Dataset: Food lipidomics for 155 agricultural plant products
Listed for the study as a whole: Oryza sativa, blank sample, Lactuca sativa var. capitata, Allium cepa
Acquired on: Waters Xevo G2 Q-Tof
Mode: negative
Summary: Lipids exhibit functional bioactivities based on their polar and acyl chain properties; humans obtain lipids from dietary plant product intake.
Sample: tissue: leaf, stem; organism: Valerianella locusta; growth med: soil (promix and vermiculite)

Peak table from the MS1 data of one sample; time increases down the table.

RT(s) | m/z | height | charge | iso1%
430 | 123.056 | 3.3e2 | - | -
430 | 1451.000 | 2.9e2 | - | -
431 | 508.513 | 4.1e2 | - | -
431 | 160.845 | 2.5e2 | - | -
431 | 122.034 | 2.2e2 | - | -
431 | 261.896 | 2.1e2 | - | -
431 | 826.557 | 2.0e2 | - | -
431 | 151.053 | 2.0e2 | - | -
431 | 507.517 | 6.1e2 | - | -
431 | 1062.833 | 3.6e2 | - | -
431 | 134.041 | 2.1e2 | - | -
431 | 157.929 | 2.1e2 | - | -
431 | 182.842 | 2.6e2 | - | -
431 | 159.975 | 2.0e2 | - | -
431 | 123.052 | 1.9e2 | - | -
432 | 1444.938 | 3.5e2 | - | -
432 | 101.936 | 2.0e2 | - | -
432 | 1445.973 | 6.9e2 | - | -
432 | 938.550 | 6.1e2 | - | -
432 | 144.882 | 3.6e2 | - | -
432 | 820.596 | 3.2e2 | - | -
432 | 820.615 | 2.1e2 | - | -
433 | 939.541 | 5.9e2 | - | -
433 | 669.463 | 5.7e2 | - | -
433 | 109.042 | 8.2e2 | - | -
433 | 199.807 | 5.0e2 | - | -
433 | 670.457 | 4.9e2 | - | -
433 | 322.715 | 4.4e2 | - | -
433 | 124.052 | 4.2e2 | - | -
433 | 694.461 | 2.6e2 | - | -
433 | 691.442 | 5.1e2 | - | -
433 | 819.615 | 3.3e2 | - | -
433 | 221.847 | 5.1e2 | - | -
433 | 1444.920 | 3.6e2 | - | -
433 | 951.533 | 3.2e2 | - | -
433 | 182.842 | 3.1e2 | - | -
434 | 1450.989 | 5.8e2 | - | -
434 | 130.042 | 2.6e2 | - | -
434 | 255.826 | 3.9e2 | - | -
435 | 938.548 | 8.2e2 | - | -
435 | 123.020 | 3.3e2 | - | -
435 | 320.717 | 3.3e2 | - | -
435 | 318.723 | 2.2e2 | - | -
435 | 832.668 | 2.4e2 | - | -
436 | 221.841 | 4.2e2 | - | -
436 | 831.671 | 2.2e2 | - | -
436 | 106.041 | 3.2e2 | - | -
436 | 523.532 | 3.2e2 | - | -
436 | 485.291 | 2.5e2 | - | -
436 | 697.495 | 4.5e2 | - | -
436 | 523.540 | 4.5e2 | - | -
436 | 1450.993 | 3.7e2 | - | -
437 | 322.712 | 3.5e2 | - | -
437 | 322.718 | 2.7e2 | - | -
438 | 697.482 | 5.1e2 | - | -
438 | 693.454 | 3.6e2 | - | -
438 | 840.560 | 2.8e2 | - | -
438 | 1441.928 | 2.6e2 | - | -
438 | 937.534 | 5.7e2 | - | -
439 | 255.819 | 2.7e2 | - | -
439 | 182.835 | 2.4e2 | - | -
439 | 144.876 | 2.2e2 | - | -
439 | 997.809 | 4.6e2 | - | -
439 | 1444.948 | 2.3e2 | - | -
439 | 1088.851 | 6.4e2 | - | -
439 | 802.571 | 3.2e2 | - | -
439 | 929.745 | 2.9e2 | - | -
439 | 800.548 | 2.9e2 | - | -
439 | 101.933 | 2.3e2 | - | -
439 | 537.567 | 2.0e2 | - | -
439 | 201.806 | 1.9e2 | - | -
439 | 134.036 | 2.6e2 | - | -
439 | 148.056 | 2.5e2 | - | -
439 | 940.560 | 1.9e2 | - | -
440 | 123.058 | 3.4e2 | - | -
440 | 168.989 | 2.3e2 | - | -
440 | 1087.851 | 6.2e2 | - | -
440 | 485.292 | 2.0e2 | - | -
440 | 102.934 | 2.0e2 | - | -
440 | 257.820 | 2.0e2 | - | -
440 | 951.518 | 4.1e2 | - | -
440 | 1448.956 | 5.3e2 | - | -
440 | 1087.835 | 5.1e2 | - | -
441 | 1089.845 | 6.3e2 | 1 | 18
441 | 1446.960 | 5.1e2 | - | -
441 | 124.054 | 2.0e2 | - | -
441 | 180.841 | 8.2e2 | - | -
441 | 142.879 | 5.0e2 | - | -
441 | 794.720 | 4.9e2 | - | -
441 | 670.456 | 4.3e2 | - | -
441 | 137.008 | 4.1e2 | - | -
441 | 187.947 | 2.1e2 | - | -
442 | 320.724 | 2.3e2 | - | -
442 | 199.806 | 6.3e2 | - | -
442 | 1115.868 | 3.1e2 | - | -
442 | 538.559 | 1.9e2 | - | -
443 | 322.718 | 3.2e2 | - | -
443 | 571.516 | 2.3e2 | - | -
444 | 142.885 | 3.4e2 | - | -
444 | 107.026 | 2.1e2 | - | -
